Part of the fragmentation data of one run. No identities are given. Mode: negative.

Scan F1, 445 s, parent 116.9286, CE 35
73.029;6
99.925;100
116.928;56

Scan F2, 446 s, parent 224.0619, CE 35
79.957;6
96.960;100
224.061;3

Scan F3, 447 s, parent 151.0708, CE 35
86.051;41
88.066;100
93.034;6
94.861;4
96.021;6
106.077;61
107.050;4
151.070;11

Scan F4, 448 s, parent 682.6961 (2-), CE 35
96.960;4
149.600;2
149.608;5
149.616;8
149.624;8
149.632;5
167.034;11
178.295;2
187.007;3
243.109;3
246.991;20
279.076;3
302.078;2
320.089;3
357.152;7
393.107;9
534.151;2
559.138;4
660.679;3
682.693;100
746.232;5
751.265;3

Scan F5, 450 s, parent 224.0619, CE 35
79.957;4
96.960;100
224.061;3

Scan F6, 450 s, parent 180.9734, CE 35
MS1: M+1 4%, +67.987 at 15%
44.998;100
46.988;2
49.004;29
66.999;3
68.995;12
90.904;3
92.919;11
92.993;42
94.994;3
104.995;3
112.985;4
136.983;18

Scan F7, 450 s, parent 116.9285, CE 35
73.029;5
99.925;100
116.928;56

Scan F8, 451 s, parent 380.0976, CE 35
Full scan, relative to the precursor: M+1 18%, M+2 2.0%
157.041;100

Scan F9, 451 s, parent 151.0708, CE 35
42.937;4
53.016;3
53.019;4
53.020;3
84.057;3
86.051;47
88.066;100
90.999;5
93.034;4
106.077;69
142.959;3
151.070;10

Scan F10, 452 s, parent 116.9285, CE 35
63.934;3
65.041;3
71.050;4
73.029;14
100.925;100

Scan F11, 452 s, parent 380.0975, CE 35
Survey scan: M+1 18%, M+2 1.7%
157.041;100
158.044;51

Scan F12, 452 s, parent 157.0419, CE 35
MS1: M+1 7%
41.998;100
58.993;4
89.024;7
157.041;3

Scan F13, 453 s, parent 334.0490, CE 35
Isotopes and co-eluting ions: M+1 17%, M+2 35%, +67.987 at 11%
72.973;2
98.957;5
114.951;3
122.871;3
142.946;7
144.822;2
152.112;3
170.941;3
198.937;4
219.778;2
230.037;100
231.041;3
328.924;3

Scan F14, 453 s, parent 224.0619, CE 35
79.957;3
96.960;100
224.062;2

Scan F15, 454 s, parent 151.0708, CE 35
44.998;4
54.998;5
60.891;3
81.058;3
86.051;33
88.066;100
106.077;69
107.050;4
117.115;4
136.842;3
151.070;8

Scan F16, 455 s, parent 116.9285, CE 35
73.029;5
99.925;100
116.928;60

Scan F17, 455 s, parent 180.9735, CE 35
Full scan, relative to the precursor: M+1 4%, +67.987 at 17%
44.998;100
49.004;30
66.999;4
68.995;18
90.904;3
92.919;13
92.993;50
93.034;2
94.993;3
104.995;3
112.985;6
132.990;2
136.983;17

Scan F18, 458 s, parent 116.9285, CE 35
73.029;4
99.925;100
116.928;56

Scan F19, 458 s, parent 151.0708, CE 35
45.053;3
66.999;4
75.005;7
85.042;4
86.051;47
88.066;100
93.034;4
103.000;6
106.077;74
107.050;4
130.995;4
151.070;7

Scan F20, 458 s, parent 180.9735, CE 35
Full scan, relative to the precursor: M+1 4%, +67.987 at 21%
44.998;100
49.003;30
66.999;3
68.995;19
90.904;2
92.919;13
92.993;45
94.993;3
96.988;2
112.985;5
132.990;4
136.983;18

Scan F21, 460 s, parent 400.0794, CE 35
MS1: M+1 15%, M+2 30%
68.995;33
112.021;33
112.930;35
112.985;100
116.928;33
148.155;32
156.964;33
190.200;31
222.047;45
291.894;35
356.304;36

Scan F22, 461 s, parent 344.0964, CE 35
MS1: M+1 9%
68.025;100
89.996;6
90.019;6
97.966;5
98.957;7
99.925;6
112.985;7
114.951;5
140.042;5
146.150;5
170.940;5
183.921;5
184.057;7
185.883;6
214.971;5
277.848;5

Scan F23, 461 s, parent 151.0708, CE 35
41.005;3
44.969;3
44.998;7
54.999;4
75.005;6
86.051;33
88.066;100
90.998;6
93.034;4
103.000;4
106.077;66
111.005;4
130.994;5
151.070;13

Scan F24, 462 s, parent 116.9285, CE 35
73.029;5
99.925;100
116.928;59

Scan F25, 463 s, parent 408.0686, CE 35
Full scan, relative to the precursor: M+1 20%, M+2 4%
59.013;90
68.995;9
101.993;9
112.985;13
174.956;11
194.060;20
208.076;12
218.054;23
222.056;17
236.071;52
238.049;16
240.087;9
244.034;87
246.050;32
253.873;8
256.034;21
258.013;22
259.021;90
260.029;100
274.044;11
276.056;10
386.793;9

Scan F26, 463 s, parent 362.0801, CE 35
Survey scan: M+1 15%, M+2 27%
59.013;94
63.075;15
87.863;19
91.912;35
114.949;100
130.983;25
135.902;30
146.061;26
147.987;17
155.012;22
158.978;35
172.211;24
177.213;19
189.099;20
216.058;32
226.017;42
249.039;22

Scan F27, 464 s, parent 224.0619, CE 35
79.957;4
96.960;100
224.061;5

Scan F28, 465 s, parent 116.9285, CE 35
73.029;4
99.925;100
116.928;59

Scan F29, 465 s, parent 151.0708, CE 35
45.984;3
50.929;3
54.999;5
75.005;8
86.051;44
88.067;100
90.999;7
91.002;3
93.034;4
102.999;4
106.077;62
118.925;3
126.126;4
130.995;5
151.070;7

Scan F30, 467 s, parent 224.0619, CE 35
79.957;5
96.960;100
224.061;4

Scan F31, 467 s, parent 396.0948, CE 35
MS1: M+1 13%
65.014;15
68.025;20
74.052;6
74.054;5
92.956;6
94.053;6
98.019;5
102.933;20
107.980;5
112.985;9
116.928;6
142.946;7
146.923;9
146.961;7
158.015;24
170.941;5
173.038;100
174.955;13
178.992;6
182.009;5
222.048;9
232.137;5

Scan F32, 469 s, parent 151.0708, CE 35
86.051;35
88.067;100
89.000;4
89.029;4
90.999;8
93.034;4
102.999;3
106.077;74
107.050;5
111.005;6
151.070;9

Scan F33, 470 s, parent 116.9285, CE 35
73.029;5
99.925;100
116.928;58

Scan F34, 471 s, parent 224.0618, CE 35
79.957;3
96.960;100
224.061;3

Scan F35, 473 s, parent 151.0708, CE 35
63.976;4
86.051;37
88.066;100
106.077;63
151.070;14

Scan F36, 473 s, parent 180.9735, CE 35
44.998;100
49.004;26
49.005;3
58.891;2
66.999;4
67.019;3
68.995;24
70.993;3
79.025;2
90.904;2
92.919;9
92.993;42
93.014;2
94.994;3
104.995;3
112.985;4
132.990;5
136.983;17

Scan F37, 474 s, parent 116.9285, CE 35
73.029;5
99.925;100
116.928;60

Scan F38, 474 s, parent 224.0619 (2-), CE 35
79.957;3
96.960;100
224.061;66
351.163;8

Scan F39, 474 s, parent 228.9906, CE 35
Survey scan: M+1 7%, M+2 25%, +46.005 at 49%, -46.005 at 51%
57.034;4
59.013;5
68.995;21
80.995;3
87.008;3
92.995;100
94.993;3
112.985;10
116.995;3
134.037;2
140.995;5
142.992;22
159.987;2
161.001;3
180.989;4
228.991;3

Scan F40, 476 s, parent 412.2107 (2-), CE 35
72.993;1
73.029;1
75.008;18
85.029;12
87.008;2
95.013;2
99.008;2
112.016;3
112.985;2
113.024;14
116.011;1
129.019;1
157.013;2
175.024;1
178.296;4
225.014;1
244.984;1
269.003;1
412.210;100
649.395;5
650.399;2
749.414;1

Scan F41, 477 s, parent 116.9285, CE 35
44.056;2
50.936;2
73.029;8
100.925;100

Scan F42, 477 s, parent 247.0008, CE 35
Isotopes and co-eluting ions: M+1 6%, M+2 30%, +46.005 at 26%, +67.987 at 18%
59.013;17
68.995;26
78.959;10
80.995;4
90.998;4
92.995;100
94.994;49
96.960;12
99.005;4
111.004;3
112.985;6
113.001;16
116.928;17
116.995;3
119.011;5
128.995;4
139.000;3
140.995;5
144.991;6
176.997;22
178.992;6
198.998;4

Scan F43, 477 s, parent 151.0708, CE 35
58.074;4
64.882;4
72.915;4
75.005;8
86.051;40
88.067;100
90.999;4
93.034;4
106.077;67
126.980;3
132.986;4
141.963;4
149.066;4
151.070;13

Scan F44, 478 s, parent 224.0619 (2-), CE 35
79.957;3
96.960;100
224.061;56
351.163;8

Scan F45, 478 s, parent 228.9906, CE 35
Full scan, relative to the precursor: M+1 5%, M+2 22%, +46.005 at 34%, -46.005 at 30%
57.034;2
59.013;3
68.995;12
92.995;100
112.985;6
118.992;2
130.992;2
140.995;3
142.992;19
180.988;2
208.983;3

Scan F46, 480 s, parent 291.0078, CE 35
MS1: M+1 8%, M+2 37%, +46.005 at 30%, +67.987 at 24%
92.995;26
99.118;8
100.933;26
116.995;100
166.992;80
186.998;72
202.992;7
207.004;18
230.987;10
243.115;7

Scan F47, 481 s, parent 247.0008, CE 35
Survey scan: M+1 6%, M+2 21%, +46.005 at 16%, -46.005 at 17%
62.988;5
68.995;22
78.959;13
92.995;100
94.994;24
96.960;9
111.005;2
112.985;7
113.001;13
116.928;10
123.004;2
128.995;4
133.008;2
140.996;4
166.994;2
176.997;16
178.992;7

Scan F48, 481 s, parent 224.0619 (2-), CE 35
79.957;2
96.960;100
224.061;66
351.162;9

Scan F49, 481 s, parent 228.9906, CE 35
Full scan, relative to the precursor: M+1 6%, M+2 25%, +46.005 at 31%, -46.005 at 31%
57.975;3
59.013;2
68.995;10
92.995;100
112.985;5
118.992;3
140.995;3
142.992;14
180.989;2
208.983;3

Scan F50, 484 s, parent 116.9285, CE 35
73.029;4
99.925;100
116.928;57

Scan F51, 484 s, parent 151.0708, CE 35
45.045;3
54.999;9
75.005;10
86.051;35
88.067;100
90.999;5
106.077;69
125.031;4
151.070;11

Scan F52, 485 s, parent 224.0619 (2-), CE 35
79.957;3
96.960;100
224.061;56
351.164;7

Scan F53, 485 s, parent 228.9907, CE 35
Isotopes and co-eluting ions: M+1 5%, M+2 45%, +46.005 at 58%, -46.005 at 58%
57.034;4
58.993;6
59.014;4
68.995;16
87.008;3
92.995;100
94.994;2
108.990;3
112.985;9
116.928;3
116.995;4
118.993;3
140.995;4
142.992;12
208.983;3

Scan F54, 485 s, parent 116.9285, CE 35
52.963;3
71.050;3
73.029;8
100.925;100

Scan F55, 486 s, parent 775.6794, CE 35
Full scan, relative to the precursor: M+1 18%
126.904;100

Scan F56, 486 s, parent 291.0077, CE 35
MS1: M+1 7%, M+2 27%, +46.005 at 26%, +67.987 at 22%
62.995;6
79.932;7
92.995;25
98.013;6
100.933;19
116.995;100
121.048;7
132.990;7
162.796;6
166.992;77
185.870;7
186.998;88
207.004;21
273.865;6

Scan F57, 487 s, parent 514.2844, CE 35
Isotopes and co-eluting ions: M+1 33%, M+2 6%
124.007;7
174.956;10
220.023;3
261.271;3
273.166;3
276.186;3
392.313;3
514.284;100

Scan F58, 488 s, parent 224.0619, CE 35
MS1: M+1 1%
79.957;4
96.960;100
224.061;4

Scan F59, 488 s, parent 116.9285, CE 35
73.029;4
99.925;100
116.928;56

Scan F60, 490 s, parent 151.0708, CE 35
45.020;3
54.999;6
56.968;4
61.901;3
75.005;4
86.051;40
88.067;100
90.998;11
92.026;5
106.077;63
107.050;42
151.070;9

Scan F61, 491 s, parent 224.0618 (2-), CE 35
79.957;4
96.960;100
144.053;16
224.061;60
351.163;8

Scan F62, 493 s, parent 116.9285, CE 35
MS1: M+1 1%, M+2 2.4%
73.029;3
99.925;100
116.928;61

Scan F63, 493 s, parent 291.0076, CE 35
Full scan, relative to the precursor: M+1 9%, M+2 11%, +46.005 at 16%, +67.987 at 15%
56.996;5
68.995;3
69.965;3
79.957;5
92.995;20
100.933;15
111.005;4
113.973;3
116.995;82
128.995;4
143.049;25
164.938;4
166.992;100
182.987;4
184.066;4
184.968;3
186.998;90
192.144;4
202.993;5
203.011;4
207.004;24
246.917;3

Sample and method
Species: Homo sapiens
Mass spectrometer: Thermo Orbitrap Fusion Lumos Tribrid
Study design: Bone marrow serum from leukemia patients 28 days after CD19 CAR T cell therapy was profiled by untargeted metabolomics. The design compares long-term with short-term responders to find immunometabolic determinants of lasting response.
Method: reversed-phase negative
Clinical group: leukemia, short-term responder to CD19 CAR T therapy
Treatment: CD19 CAR T cell therapy
Material: bone marrow serum
Time: day 28 after CAR T infusion
Study: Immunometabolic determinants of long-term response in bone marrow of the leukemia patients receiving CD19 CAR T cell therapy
